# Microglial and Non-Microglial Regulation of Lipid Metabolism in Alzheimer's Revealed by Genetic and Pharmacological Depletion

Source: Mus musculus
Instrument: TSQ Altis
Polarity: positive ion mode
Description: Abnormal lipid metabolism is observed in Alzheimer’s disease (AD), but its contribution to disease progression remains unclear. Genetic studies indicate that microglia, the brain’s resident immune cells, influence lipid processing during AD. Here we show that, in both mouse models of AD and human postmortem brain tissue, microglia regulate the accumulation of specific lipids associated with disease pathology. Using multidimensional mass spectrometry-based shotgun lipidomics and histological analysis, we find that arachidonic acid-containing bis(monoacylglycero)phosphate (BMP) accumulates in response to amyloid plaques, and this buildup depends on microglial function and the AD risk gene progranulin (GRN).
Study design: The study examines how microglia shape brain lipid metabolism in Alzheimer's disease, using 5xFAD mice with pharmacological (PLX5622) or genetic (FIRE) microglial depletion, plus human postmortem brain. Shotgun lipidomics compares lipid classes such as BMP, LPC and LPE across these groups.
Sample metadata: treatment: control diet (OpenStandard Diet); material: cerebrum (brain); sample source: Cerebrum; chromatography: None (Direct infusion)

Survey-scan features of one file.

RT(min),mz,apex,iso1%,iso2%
6.01,982.6,2.0e5,-,-
6.01,996.2,2.0e5,-,-
6.01,980.8,2.0e5,-,-
6.01,640.4,1.9e5,-,-
6.03,749.4,4.3e5,-,-
6.03,901.7,3.6e5,-,-
6.03,652.5,2.8e5,-,-
6.03,903.8,2.6e5,-,-
6.03,860.8,2.6e5,-,-
6.03,971.8,2.3e5,-,-
6.03,873.7,2.2e5,-,-
6.03,947.3,2.1e5,-,-
6.04,870.1,2.6e5,-,-
6.04,613.8,2.5e5,-,-
6.04,665.5,2.2e5,-,-
6.04,922.1,2.1e5,-,-
6.05,720.8,2.6e5,-,-
6.05,945.7,2.3e5,-,-
6.05,930.2,2.0e5,-,-
6.05,967.8,1.9e5,-,-
6.05,958.1,1.8e5,-,-
6.07,687.3,3.9e5,-,-
6.07,883.7,3.6e5,-,-
6.07,888.1,2.5e5,-,-
6.07,959.8,2.0e5,-,-
6.07,642.6,1.8e5,-,-
6.08,905.6,2.6e5,-,-
6.08,907.5,2.1e5,-,-
6.08,908.4,2.1e5,-,-
6.09,918.7,4.0e5,-,-
6.09,858.1,2.6e5,-,-
6.09,943.3,1.9e5,-,-
6.09,963.2,1.8e5,-,-
6.11,927.6,2.3e5,-,-
6.11,973.2,2.0e5,-,-
6.11,925.1,1.8e5,-,-
6.12,634.5,3.9e5,-,-
6.12,986.0,2.6e5,-,-
6.12,878.4,2.5e5,-,-
6.12,915.6,2.0e5,-,-
6.13,896.7,3.6e5,-,-
6.13,929.3,2.7e5,-,-
6.13,613.7,2.6e5,-,-
6.13,624.5,2.5e5,-,-
6.13,637.0,2.1e5,-,-
6.13,966.7,1.9e5,-,-
6.13,967.3,1.9e5,-,-
6.15,621.5,4.9e5,-,-
6.15,904.0,2.3e5,-,-
6.15,957.2,2.3e5,-,-
6.15,846.3,2.1e5,-,-
6.16,871.4,3.0e5,-,-
6.16,868.2,2.7e5,-,-
6.16,969.6,2.6e5,-,-
6.16,972.6,2.2e5,-,-
6.16,921.2,1.9e5,-,-
6.17,968.0,2.5e5,-,-
6.17,924.7,2.2e5,-,-
6.17,982.2,2.1e5,-,-
6.17,663.8,2.1e5,-,-
6.19,853.6,3.7e5,-,-
6.19,627.2,2.5e5,-,-
6.19,651.1,2.4e5,-,-
6.19,942.9,2.1e5,-,-
6.19,947.9,2.1e5,-,-
6.19,987.3,2.1e5,-,-
6.19,962.8,1.9e5,-,-
6.20,733.2,3.8e5,-,-
6.20,944.8,2.7e5,-,-
6.20,923.6,2.3e5,-,-
6.20,874.0,2.2e5,-,-
6.20,707.2,2.2e5,-,-
6.20,920.5,2.1e5,-,-
6.20,977.9,2.1e5,-,-
6.20,946.9,1.8e5,-,-
6.21,643.1,2.6e5,-,-
6.21,873.6,2.6e5,-,-
6.21,917.7,2.5e5,-,-
6.21,925.5,2.0e5,-,-
6.23,951.4,2.9e5,-,-
6.23,856.1,2.7e5,-,-
6.23,639.3,2.5e5,-,-
6.23,877.3,2.2e5,-,-
6.23,999.4,2.0e5,-,-
6.23,993.0,1.9e5,-,-
6.24,979.9,3.7e5,-,-
6.24,997.7,2.7e5,-,-
6.24,879.3,2.4e5,-,-
6.24,995.4,2.3e5,-,-
6.24,638.5,2.2e5,-,-
6.24,949.1,2.1e5,-,-
6.24,936.7,2.0e5,-,-
6.24,963.2,2.0e5,-,-
6.24,931.3,1.8e5,-,-
6.25,969.9,3.8e5,-,-
6.25,988.8,2.4e5,-,-
6.25,654.5,2.3e5,-,-
6.25,908.8,2.1e5,-,-
6.25,953.0,1.9e5,-,-
6.27,704.4,2.6e5,-,-
6.27,686.7,2.4e5,-,-
6.27,933.4,2.0e5,-,-
6.27,909.2,1.9e5,83,-
6.27,719.1,1.9e5,-,-
6.28,831.2,2.2e5,-,-
6.28,676.6,2.1e5,-,-
6.28,985.6,2.0e5,-,-
6.29,897.6,5.5e5,-,-
6.29,721.7,2.3e5,-,-
6.29,859.4,2.1e5,-,-
6.31,921.7,3.3e5,59,-
6.31,863.9,2.5e5,-,-
6.31,951.8,1.9e5,-,-
6.32,651.1,2.1e5,-,-
6.32,705.2,2.0e5,-,-
6.32,992.6,1.8e5,-,-
6.32,947.4,1.8e5,-,-
6.33,829.4,3.1e5,-,-
6.33,828.2,2.9e5,-,-
6.33,654.2,2.2e5,-,-
6.33,678.0,2.0e5,-,-
6.33,713.9,2.0e5,-,-
6.33,950.1,1.9e5,89,-
6.33,918.3,1.8e5,-,-
6.35,884.6,2.7e5,-,-
6.35,729.1,2.5e5,-,-
6.35,866.0,2.3e5,-,-
6.35,976.0,1.8e5,-,-
6.36,899.6,6.6e5,-,-
6.36,616.6,6.1e5,-,-
6.36,898.0,3.5e5,-,-
6.36,938.7,2.6e5,-,-
6.36,994.4,2.3e5,-,-
6.36,965.9,2.2e5,-,-
6.36,626.5,2.0e5,-,-
6.36,919.1,2.0e5,-,-
6.36,927.1,1.9e5,-,-
6.36,978.5,1.8e5,-,-
6.36,979.4,1.8e5,-,-
6.37,675.3,4.5e5,-,-
6.37,673.7,3.8e5,-,-
6.37,863.6,2.8e5,-,-
6.37,911.6,2.4e5,-,-
6.37,984.1,2.2e5,-,-
6.37,668.1,2.0e5,-,-
6.37,665.9,2.0e5,-,-
6.37,609.2,2.0e5,58,-
6.37,713.0,2.0e5,-,-
6.37,958.7,1.9e5,-,-
6.39,687.8,3.3e5,-,-
6.39,825.9,2.7e5,-,-
6.39,974.3,2.5e5,-,-
6.39,904.6,2.4e5,-,-
6.39,720.2,2.1e5,-,-
6.40,865.6,5.7e5,75,-
6.40,625.2,2.3e5,-,-
6.40,730.8,2.1e5,-,-
6.40,878.8,2.1e5,-,-
6.40,648.6,2.1e5,-,-
6.40,877.0,1.9e5,-,-
6.40,923.2,1.8e5,-,-
6.41,943.6,2.7e5,-,-
6.41,708.1,2.5e5,-,-
6.41,950.6,2.3e5,-,-
6.41,714.5,2.2e5,-,-
6.41,900.3,2.2e5,-,-
6.41,634.7,1.9e5,-,-
6.43,678.5,3.9e5,-,-
6.43,964.7,2.8e5,-,-
6.43,962.8,2.5e5,-,-
6.43,933.9,2.1e5,-,-
6.43,876.3,2.1e5,-,-
6.43,921.3,2.0e5,-,-
6.43,993.6,2.0e5,89,-
6.43,903.2,1.9e5,-,-
6.43,667.7,1.8e5,-,-
6.44,855.7,7.6e5,-,-
6.44,972.9,2.4e5,-,-
6.44,710.2,2.4e5,-,-
6.44,879.3,2.4e5,-,-
6.44,676.0,2.3e5,-,-
6.44,907.5,1.9e5,-,-
6.45,602.1,2.4e5,-,-
6.45,943.8,2.3e5,-,-
6.45,937.6,2.1e5,-,-
6.45,997.0,2.1e5,-,-
6.45,691.1,2.0e5,-,-
6.45,666.9,1.9e5,-,-
6.47,619.5,2.6e5,64,-
6.47,998.2,2.4e5,-,-
6.47,862.3,2.4e5,-,-
6.47,961.1,1.9e5,96,-
6.48,986.8,2.6e5,-,-
6.48,635.1,2.3e5,-,-
6.48,662.7,2.2e5,-,-
6.48,861.8,2.1e5,-,-
6.48,989.5,2.1e5,-,-
6.48,959.5,2.1e5,-,-
6.48,875.3,2.0e5,-,-
6.49,883.8,3.3e5,-,-
